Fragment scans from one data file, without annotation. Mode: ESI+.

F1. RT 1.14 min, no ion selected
>50%	184.1000

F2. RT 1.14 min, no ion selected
>50%	627.5000

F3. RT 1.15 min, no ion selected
>50%	184.1000

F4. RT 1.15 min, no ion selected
>50%	184.1000

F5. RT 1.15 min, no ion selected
>50%	627.5000

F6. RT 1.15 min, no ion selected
>50%	184.1000

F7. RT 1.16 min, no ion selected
>50%	184.1000

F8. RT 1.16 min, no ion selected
>50%	627.5000

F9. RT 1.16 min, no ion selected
>50%	184.1000

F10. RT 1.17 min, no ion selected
>50%	184.1000

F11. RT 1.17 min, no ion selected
>50%	627.5000

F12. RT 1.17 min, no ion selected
>50%	184.1000

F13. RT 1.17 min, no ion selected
>50%	184.1000

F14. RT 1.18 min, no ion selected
>50%	627.5000

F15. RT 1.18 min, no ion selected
>50%	184.1000

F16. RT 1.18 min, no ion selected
>50%	184.1000

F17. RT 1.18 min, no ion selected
>50%	627.5000

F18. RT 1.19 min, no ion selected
>50%	184.1000

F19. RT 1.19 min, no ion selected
>50%	184.1000

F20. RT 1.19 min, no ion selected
>50%	627.5000

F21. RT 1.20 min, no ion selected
>50%	184.1000

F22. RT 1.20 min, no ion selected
>50%	184.1000

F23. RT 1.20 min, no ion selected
>50%	627.5000

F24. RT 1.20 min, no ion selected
>50%	184.1000

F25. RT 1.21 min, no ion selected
>50%	184.1000

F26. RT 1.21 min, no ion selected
>50%	627.5000

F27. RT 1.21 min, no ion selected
>50%	184.1000

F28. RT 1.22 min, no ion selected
>50%	184.1000

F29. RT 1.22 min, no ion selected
>50%	627.5000

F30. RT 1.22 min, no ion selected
>50%	184.1000

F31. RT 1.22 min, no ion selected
>50%	184.1000

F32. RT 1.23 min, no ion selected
>50%	627.5000

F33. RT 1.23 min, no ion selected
>50%	184.1000

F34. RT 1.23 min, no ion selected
>50%	184.1000

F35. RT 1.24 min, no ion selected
>50%	627.5000

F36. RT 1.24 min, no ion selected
>50%	184.1000

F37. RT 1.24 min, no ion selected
>50%	184.1000

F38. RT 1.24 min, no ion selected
>50%	627.5000

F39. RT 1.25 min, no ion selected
>50%	184.1000

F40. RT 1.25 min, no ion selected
>50%	184.1000

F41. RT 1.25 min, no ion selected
>50%	627.5000

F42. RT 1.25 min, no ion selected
>50%	184.1000

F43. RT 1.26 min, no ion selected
>50%	184.1000

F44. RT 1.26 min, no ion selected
>50%	627.5000

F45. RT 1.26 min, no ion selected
>50%	184.1000

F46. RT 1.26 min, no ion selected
>50%	184.1000

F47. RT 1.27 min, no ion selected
>50%	627.5000

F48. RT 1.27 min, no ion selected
>50%	184.1000

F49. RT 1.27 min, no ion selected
>50%	184.1000

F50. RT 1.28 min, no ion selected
>50%	627.5000

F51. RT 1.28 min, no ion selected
>50%	184.1000

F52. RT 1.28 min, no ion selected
>50%	184.1000

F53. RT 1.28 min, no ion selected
>50%	627.5000

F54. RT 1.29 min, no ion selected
>50%	184.1000

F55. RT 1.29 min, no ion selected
>50%	184.1000

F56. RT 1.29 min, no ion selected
>50%	627.5000

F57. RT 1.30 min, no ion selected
>50%	184.1000

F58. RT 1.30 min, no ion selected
>50%	184.1000

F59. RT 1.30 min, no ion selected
>50%	627.5000

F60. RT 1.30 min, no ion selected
>50%	184.1000

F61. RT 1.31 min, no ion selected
>50%	184.1000

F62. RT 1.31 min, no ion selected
>50%	627.5000

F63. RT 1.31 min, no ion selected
>50%	184.1000

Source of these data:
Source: Mus musculus
Acquired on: Agilent 6460 QQQ
Treatment: MED1 low-complexity domain with 150 nM RNA
Method: standard dilution 1 in 300
Extract: no heat step
Metabolite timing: added before incubation
Material: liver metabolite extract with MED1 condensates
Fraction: condensate
Title: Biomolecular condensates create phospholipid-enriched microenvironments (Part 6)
